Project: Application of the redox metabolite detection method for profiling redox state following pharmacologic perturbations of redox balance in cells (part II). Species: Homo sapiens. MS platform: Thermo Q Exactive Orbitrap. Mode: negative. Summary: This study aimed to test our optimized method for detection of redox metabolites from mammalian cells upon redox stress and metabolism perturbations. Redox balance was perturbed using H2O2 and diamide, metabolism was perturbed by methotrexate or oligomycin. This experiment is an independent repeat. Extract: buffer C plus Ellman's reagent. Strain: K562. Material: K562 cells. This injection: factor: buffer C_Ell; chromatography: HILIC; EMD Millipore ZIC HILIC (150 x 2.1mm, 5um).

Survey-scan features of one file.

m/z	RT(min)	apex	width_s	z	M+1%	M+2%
674.930	10.97	6.8e4	9	-	-	-
625.938	10.99	8.2e5	14	1	27	20
535.037	10.99	3.7e5	11	-	-	-
286.046	10.99	7.8e4	12	-	-	-
516.973	11.00	5.0e5	11	2	37	-
264.474	11.00	4.9e5	14	2	17	-
792.050	11.00	4.7e5	13	1	32	-
392.904	11.00	3.4e5	14	-	-	-
342.072	11.00	2.3e5	13	-	-	-
543.935	11.00	2.1e5	15	1	18	-
307.032	11.00	1.9e5	11	-	-	-
911.998	11.00	1.6e5	13	-	-	-
641.916	11.00	1.5e5	17	1	29	-
629.251	11.00	1.4e5	9	-	-	-
814.024	11.00	1.3e5	9	-	-	-
561.948	11.00	1.1e5	15	-	-	-
519.190	11.00	1.1e5	10	-	-	-
273.025	11.00	8.7e4	19	-	-	-
285.033	11.00	8.4e4	6	-	-	-
424.042	11.00	7.4e4	33	-	-	-
528.459	11.00	7.4e4	9	-	-	-
136.950	11.00	7.4e4	11	-	-	-
500.972	11.00	7.3e4	8	-	-	-
689.058	11.00	6.7e4	13	-	-	-
890.028	11.00	6.5e4	9	-	-	-
545.969	11.02	2.8e5	15	1	41	-
524.963	11.02	7.3e4	12	-	-	-
143.108	11.04	7.9e5	67	-	-	-
134.047	11.04	6.3e5	26	-	-	-
90.971	11.04	3.6e5	39	-	-	-
237.125	11.04	2.5e5	168	1	19	-
505.950	11.04	2.3e5	14	-	-	-
346.056	11.04	1.9e5	25	-	-	-
565.003	11.04	1.5e5	11	-	-	-
271.464	11.04	1.4e5	10	-	-	-
505.957	11.04	1.3e5	15	-	-	-
469.030	11.04	1.1e5	10	-	-	-
533.206	11.04	1.1e5	14	1	33	-
116.072	11.04	8.8e4	78	-	-	-
549.940	11.04	8.8e4	13	-	-	-
74.994	11.04	8.2e4	13	-	-	-
252.491	11.04	6.4e4	13	-	-	-
546.503	11.06	1.8e5	12	2	47	-
506.020	11.06	1.5e5	15	-	-	-
493.072	11.06	1.3e5	12	1	27	-
565.085	11.06	8.6e4	11	-	-	-
152.986	11.08	3.3e5	13	-	-	-
272.000	11.08	2.1e5	14	-	-	-
304.982	11.08	1.8e5	30	-	-	-
182.010	11.08	1.8e5	35	-	-	-
155.000	11.08	1.1e5	15	-	-	-
453.021	11.08	9.9e4	12	-	-	-
323.029	11.08	8.6e4	16	-	-	-
735.986	11.08	7.2e4	13	-	-	-
547.966	11.08	6.9e4	9	-	-	-
440.998	11.08	6.8e4	10	-	-	-
415.037	11.11	3.6e5	15	1	13	-
438.983	11.11	3.5e5	14	1	24	-
135.035	11.11	2.1e5	19	-	-	-
536.960	11.11	1.4e5	14	1	27	-
111.020	11.11	1.1e5	15	-	-	-
129.056	11.11	9.9e4	102	-	-	-
851.110	11.11	6.7e4	9	-	-	-
522.042	11.11	6.3e4	12	-	-	-
261.150	11.11	6.0e4	6	-	-	-
587.032	11.13	1.6e5	16	1	24	-
565.095	11.13	1.4e5	14	-	-	-
346.948	11.13	6.3e4	26	-	-	-
143.108	11.15	7.1e5	9	1	12	-
308.979	11.15	6.9e5	14	-	-	-
289.116	11.15	5.7e5	11	1	14	-
135.035	11.15	2.6e5	17	-	-	-
135.025	11.15	2.4e5	9	-	-	-
211.001	11.15	2.1e5	15	-	-	-
456.993	11.15	1.6e5	12	1	17	-
309.507	11.15	9.6e4	12	-	-	-
782.988	11.15	7.9e4	11	-	-	-
207.025	11.15	7.8e4	17	-	-	-
72.993	11.15	7.7e4	41	-	-	-
387.093	11.15	6.8e4	10	1	31	-
157.012	11.15	6.2e4	41	-	-	-
189.052	11.18	5.3e5	13	-	-	-
426.956	11.18	4.2e5	33	-	-	-
742.072	11.18	3.1e5	15	1	27	-
685.011	11.18	2.5e5	13	1	21	-
536.069	11.18	2.2e5	11	1	18	-
326.974	11.18	1.8e5	35	-	-	-
527.066	11.18	1.2e5	13	-	-	-
145.062	11.18	8.2e4	17	-	-	-
168.013	11.18	7.9e4	96	-	-	-
417.022	11.20	1.5e5	24	-	-	-
319.044	11.22	1.1e6	16	1	11	3
228.997	11.22	1.8e5	35	-	-	-
362.052	11.22	1.1e5	9	-	-	-
332.063	11.22	9.7e4	11	-	-	-
250.145	11.22	8.1e4	75	-	-	-
104.035	11.22	5.9e4	13	-	-	-
105.019	11.26	6.5e5	13	-	-	-
152.989	11.26	2.9e5	30	-	-	-
349.055	11.26	2.5e5	20	1	18	-
178.051	11.26	1.8e5	15	-	-	-
368.009	11.26	1.2e5	13	-	-	-
112.988	11.26	1.2e5	13	-	-	-
328.938	11.26	1.2e5	22	-	-	-
466.967	11.26	7.7e4	11	-	-	-
427.959	11.26	7.3e4	17	-	-	-
545.079	11.26	6.7e4	9	-	-	-
357.000	11.28	8.6e5	12	1	7	-
175.036	11.29	5.1e5	9	-	-	-
297.883	11.29	1.1e5	46	-	-	-
169.098	11.29	8.2e4	91	-	-	-
88.040	11.29	7.5e4	20	-	-	-
563.115	11.31	2.6e5	9	1	23	8
401.061	11.33	1.1e6	11	1	13	3
91.022	11.33	8.9e5	55	-	-	-
254.991	11.33	8.7e5	12	1	9	-
362.998	11.33	6.1e5	10	1	8	4
132.030	11.33	4.5e5	13	-	-	-
467.045	11.33	3.6e5	12	1	14	-
519.053	11.33	2.1e5	9	1	21	-
378.982	11.33	1.7e5	11	-	-	-
523.058	11.33	1.7e5	12	-	-	-
151.039	11.33	1.4e5	22	-	-	-
476.959	11.33	1.2e5	12	-	-	-
130.033	11.33	1.2e5	11	-	-	-
199.001	11.33	9.6e4	15	-	-	-
142.999	11.33	7.6e4	33	-	-	-
447.063	11.33	7.5e4	12	-	-	-
325.066	11.33	7.3e4	12	-	-	-
415.006	11.33	7.1e4	10	-	-	-
685.114	11.33	6.9e4	8	-	-	-
103.999	11.33	6.6e4	52	-	-	-
511.106	11.33	6.2e4	10	-	-	-
445.016	11.35	4.7e5	12	1	11	-
459.067	11.35	1.6e5	8	1	13	-
416.954	11.35	7.9e4	14	-	-	-
489.077	11.37	8.3e5	10	1	16	5
154.975	11.37	7.4e5	13	-	-	-
373.101	11.37	4.5e5	12	1	16	-
340.969	11.37	3.0e5	10	-	-	-
399.998	11.37	9.6e4	13	-	-	-
205.160	11.37	9.3e4	98	-	-	-
157.087	11.37	8.3e4	102	-	-	-
347.003	11.37	8.1e4	10	-	-	-
469.982	11.37	7.2e4	11	-	-	-
278.052	11.37	6.1e4	13	-	-	-
241.012	11.38	7.8e5	12	1	8	-
400.994	11.38	4.0e5	12	-	-	-
557.998	11.38	1.4e5	11	1	15	-
275.089	11.40	2.9e5	10	1	14	-
372.004	11.40	2.6e5	15	1	18	-
338.989	11.40	1.5e5	11	-	-	-
427.006	11.40	1.1e5	9	-	-	-
206.968	11.40	1.1e5	26	-	-	-
332.022	11.40	9.7e4	15	-	-	-
98.025	11.40	7.4e4	50	-	-	-
471.078	11.40	7.2e4	12	-	-	-
402.012	11.42	3.4e5	20	1	10	-
440.133	11.44	3.8e5	14	1	23	-
241.060	11.44	2.2e5	15	-	-	-
402.922	11.44	1.3e5	20	-	-	-
361.019	11.44	1.2e5	22	-	-	-
201.136	11.44	1.0e5	17	-	-	-
368.060	11.44	9.6e4	10	-	-	-
122.025	11.44	6.5e4	61	-	-	-
282.963	11.46	2.4e5	17	-	-	-
219.563	11.47	3.0e5	15	2	22	-
371.539	11.47	2.7e5	13	2	30	-
744.088	11.47	2.3e5	15	1	25	-
135.971	11.47	2.2e5	154	-	-	-
353.009	11.47	2.0e5	16	1	17	-
295.886	11.47	1.6e5	28	-	-	-
282.953	11.47	1.2e5	16	-	-	-
580.960	11.47	8.1e4	18	1	27	-
147.030	11.51	6.7e5	26	-	-	-
304.945	11.51	1.8e5	19	-	-	-
112.988	11.51	1.2e5	24	-	-	-
122.033	11.51	1.0e5	83	-	-	-
289.068	11.51	1.0e5	10	-	-	-
206.031	11.51	8.0e4	13	-	-	-
135.045	11.51	7.9e4	74	-	-	-
187.098	11.51	6.3e4	76	-	-	-
254.914	11.53	9.4e4	34	-	-	-
395.024	11.55	2.4e5	22	-	-	-
412.883	11.55	1.4e5	37	-	-	-
321.055	11.55	8.6e4	12	2	43	-
163.062	11.55	7.4e4	102	-	-	-
230.997	11.55	7.4e4	11	-	-	-
348.956	11.55	6.2e4	33	-	-	-
643.120	11.57	2.3e5	14	1	31	13
216.929	11.58	5.1e5	41	-	-	-
314.906	11.58	3.9e5	36	-	-	-
152.989	11.58	3.0e5	13	-	-	-
149.009	11.58	2.6e5	15	-	-	-
198.918	11.58	1.9e5	35	-	-	-
336.888	11.58	1.7e5	23	-	-	-
197.977	11.58	1.4e5	31	-	-	-
434.865	11.58	1.2e5	24	-	-	-
220.900	11.58	9.7e4	32	-	-	-
73.030	11.62	6.8e5	15	-	-	-
146.046	11.62	2.6e5	17	-	-	-
365.976	11.62	6.1e4	17	-	-	-
121.030	11.66	1.0e6	9	-	-	-
89.024	11.66	7.7e5	9	-	-	-
147.030	11.66	6.5e5	28	-	-	-
338.067	11.66	1.5e5	10	-	-	-
190.036	11.66	9.8e4	13	-	-	-
168.982	11.69	3.7e5	13	-	-	-
205.036	11.69	2.0e5	17	-	-	-
367.053	11.69	1.9e5	28	-	-	-
158.944	11.69	9.7e4	31	-	-	-
224.916	11.69	6.1e4	20	-	-	-
199.970	11.73	3.3e5	15	-	-	-
143.035	11.73	6.6e4	48	-	-	-
374.998	11.75	6.9e5	10	1	12	4
378.017	11.75	6.6e4	14	-	-	-
106.996	11.77	5.1e5	61	-	-	-
465.983	11.77	4.2e5	15	1	11	-
352.969	11.77	2.8e5	11	1	10	-
343.008	11.77	2.8e5	10	1	11	-
562.949	11.77	2.4e5	10	1	22	7
236.024	11.77	2.1e5	11	1	13	-
244.953	11.77	1.6e5	8	-	-	-
264.952	11.77	1.5e5	10	-	-	-
286.934	11.77	1.1e5	11	-	-	-
95.980	11.77	7.9e4	89	-	-	-
384.912	11.77	7.1e4	10	-	-	-
409.100	11.77	6.9e4	16	-	-	-
246.942	11.77	6.9e4	8	-	-	-
226.942	11.77	6.2e4	11	-	-	-
187.025	11.77	6.1e4	11	-	-	-
385.063	11.77	5.9e4	35	-	-	-
334.958	11.79	1.1e6	9	1	8	4
359.003	11.79	4.5e5	11	1	11	4
243.472	11.79	1.3e5	16	2	15	-
380.544	11.79	8.7e4	12	2	26	-
121.030	11.80	1.0e6	15	-	-	-
89.024	11.80	7.1e5	13	-	-	-
377.014	11.80	6.7e5	13	-	-	-
731.108	11.80	1.8e5	15	-	-	-
197.995	11.80	1.4e5	55	-	-	-
753.092	11.80	7.6e4	13	-	-	-
779.133	11.80	6.7e4	9	-	-	-
100.988	11.80	6.7e4	33	-	-	-
252.478	11.80	5.9e4	9	-	-	-
452.083	11.82	2.5e5	11	-	-	-
306.066	11.82	1.0e5	9	2	35	-
633.130	11.84	3.9e5	12	1	23	8
709.126	11.84	1.1e5	15	-	-	-
487.952	11.84	9.1e4	15	1	37	-
225.538	11.84	9.0e4	11	-	-	-
279.036	11.84	7.9e4	12	-	-	-
667.067	11.84	6.5e4	12	1	39	55
588.077	11.86	3.5e5	12	1	17	7
655.112	11.86	6.4e4	12	1	19	-
293.534	11.86	6.1e4	13	-	-	-
179.020	11.87	2.3e5	15	-	-	-
275.089	11.87	1.6e5	11	1	16	-
136.962	11.87	6.2e4	46	-	-	-
281.015	11.89	6.8e4	8	-	-	-
265.020	11.91	2.2e5	9	-	-	-
166.044	11.91	1.7e5	31	-	-	-
210.034	11.91	1.4e5	35	-	-	-
208.947	11.91	1.2e5	9	-	-	-
261.073	11.95	8.9e5	10	1	10	-
152.989	11.95	3.8e5	20	-	-	-
186.965	11.95	1.6e5	11	-	-	-
273.002	11.95	1.2e5	10	-	-	-
313.005	11.95	1.1e5	22	-	-	-
353.005	11.95	6.8e4	11	-	-	-
247.057	11.97	4.2e5	11	1	10	-
275.018	11.98	1.0e6	12	1	7	2
282.953	11.98	7.4e5	8	-	-	-
264.943	11.98	6.3e5	7	-	-	-
372.986	11.98	4.8e5	9	1	10	-
229.047	11.98	1.8e5	11	-	-	-
526.911	11.98	1.4e5	10	1	19	14
258.975	11.98	1.2e5	12	-	-	-
618.886	11.98	8.9e4	4	-	-	-
603.910	11.98	6.5e4	4	-	-	-
594.928	11.98	6.4e4	8	1	28	-
370.970	11.98	6.3e4	6	-	-	-
300.951	11.98	6.3e4	8	-	-	-
304.982	12.00	1.7e5	10	-	-	-
553.922	12.00	9.6e4	9	2	71	-
564.913	12.00	6.6e4	9	-	-	-
272.992	12.02	4.8e5	9	1	7	-
306.998	12.02	3.4e5	8	1	13	12
194.937	12.02	2.9e5	11	-	-	-
268.997	12.02	2.8e5	12	-	-	-
492.933	12.02	1.8e5	14	-	-	-
204.999	12.02	1.5e5	20	-	-	-
624.892	12.02	1.4e5	8	1	18	17
174.938	12.02	1.3e5	24	-	-	-
176.927	12.02	1.1e5	9	-	-	-
216.919	12.02	1.0e5	11	-	-	-
197.999	12.02	6.8e4	11	-	-	-
496.989	12.04	8.3e5	15	1	11	4
520.908	12.04	3.1e5	13	-	-	-
501.935	12.04	8.3e4	9	-	-	-
98.956	12.06	1.1e6	7	-	-	-
78.959	12.06	8.3e5	7	-	-	-
493.947	12.06	4.2e5	11	2	34	-
518.958	12.06	2.1e5	13	1	20	16
308.979	12.06	1.8e5	37	-	-	-
618.878	12.06	1.7e5	13	1	17	5
522.942	12.06	1.3e5	15	1	21	16
417.023	12.06	1.2e5	11	-	-	-
722.867	12.06	9.1e4	11	-	-	-
302.967	12.06	7.7e4	10	-	-	-
200.994	12.06	7.5e4	26	-	-	-
392.904	12.08	3.5e5	14	1	20	10
442.018	12.08	2.4e5	19	-	-	-
323.029	12.09	4.9e5	15	1	14	-
966.936	12.09	3.3e5	13	1	31	-
111.020	12.09	3.2e5	20	-	-	-
252.960	12.09	3.1e5	16	-	-	-
988.912	12.09	2.0e5	15	-	-	-
359.990	12.09	1.7e5	13	-	-	-
700.880	12.09	1.6e5	11	-	-	-
482.925	12.09	1.4e5	17	-	-	-
300.945	12.09	1.3e5	10	2	42	-
482.991	12.09	1.0e5	16	-	-	-
500.962	12.09	6.8e4	15	-	-	-
602.902	12.11	7.0e5	14	1	31	27
482.932	12.11	6.9e4	7	-	-	-
138.971	12.13	6.7e5	15	-	-	-
118.942	12.13	5.3e5	15	-	-	-
176.917	12.13	4.7e5	13	-	-	-
195.927	12.13	3.9e5	15	-	-	-
98.964	12.13	3.2e5	13	-	-	-
97.960	12.13	2.6e5	13	-	-	-
101.061	12.13	2.3e5	543	-	-	-
96.957	12.13	2.3e5	9	-	-	-
211.002	12.13	2.2e5	20	-	-	-
96.964	12.13	2.0e5	11	-	-	-
197.977	12.13	2.0e5	39	-	-	-
580.930	12.13	1.9e5	11	1	7	-
152.918	12.13	1.5e5	13	-	-	-
96.963	12.13	1.5e5	11	-	-	-
144.980	12.13	1.2e5	11	-	-	-
158.925	12.13	1.2e5	22	-	-	-
96.956	12.13	9.9e4	9	-	-	-
241.012	12.13	7.2e4	19	-	-	-
100.040	12.13	7.1e4	100	-	-	-
336.017	12.13	7.0e4	13	-	-	-
314.865	12.13	6.8e4	11	-	-	-
388.936	12.15	4.4e5	12	-	-	-
85.030	12.16	4.4e5	15	-	-	-
415.956	12.16	4.3e5	17	-	-	-
194.937	12.16	3.0e5	20	-	-	-
336.859	12.16	1.5e5	14	-	-	-
218.905	12.16	1.3e5	15	-	-	-
722.862	12.16	1.1e5	9	-	-	-
437.926	12.16	9.4e4	20	1	22	-
136.940	12.16	9.3e4	13	-	-	-
96.965	12.16	8.4e4	7	-	-	-
774.942	12.16	7.4e4	13	-	-	-
335.990	12.16	6.5e4	14	-	-	-
310.957	12.16	6.0e4	9	-	-	-
330.842	12.18	1.0e5	11	-	-	-
436.957	12.20	4.7e5	14	1	9	6
168.991	12.20	2.9e5	24	-	-	-
186.005	12.20	2.7e5	17	-	-	-
191.011	12.20	2.0e5	11	-	-	-
142.015	12.20	1.6e5	15	-	-	-
556.908	12.20	1.1e5	9	-	-	-
456.809	12.20	6.0e4	8	-	-	-
391.033	12.22	1.0e5	10	-	-	-
288.987	12.24	8.8e5	14	1	7	4
212.989	12.24	3.0e5	15	-	-	-
231.000	12.24	1.2e5	15	-	-	-
844.940	12.24	7.5e4	22	-	-	-
313.983	12.24	7.3e4	9	-	-	-
822.962	12.24	6.3e4	15	-	-	-
297.883	12.24	6.0e4	21	-	-	-
73.030	12.27	8.0e5	70	-	-	-
458.938	12.27	1.7e5	13	-	-	-
310.969	12.27	1.5e5	10	-	-	-
216.919	12.27	1.2e5	24	-	-	-
409.044	12.27	8.5e4	10	-	-	-
122.025	12.27	6.9e4	24	-	-	-
205.035	12.27	6.8e4	15	-	-	-
214.987	12.27	6.3e4	17	-	-	-
124.017	12.31	4.4e5	15	-	-	-
125.024	12.31	2.4e5	22	-	-	-
191.029	12.31	2.4e5	22	-	-	-
191.011	12.31	2.1e5	20	-	-	-
123.009	12.31	1.7e5	11	-	-	-
75.045	12.31	1.2e5	107	-	-	-
213.002	12.31	1.1e5	22	-	-	-
463.004	12.31	6.7e4	12	-	-	-
170.997	12.31	6.4e4	11	-	-	-
406.993	12.33	8.5e4	16	-	-	-
360.971	12.35	3.3e5	37	-	-	-
604.071	12.35	1.6e5	14	-	-	-
294.994	12.35	1.1e5	25	-	-	-
207.015	12.35	1.1e5	17	-	-	-
288.918	12.35	1.1e5	13	-	-	-
462.067	12.35	7.1e4	9	-	-	-
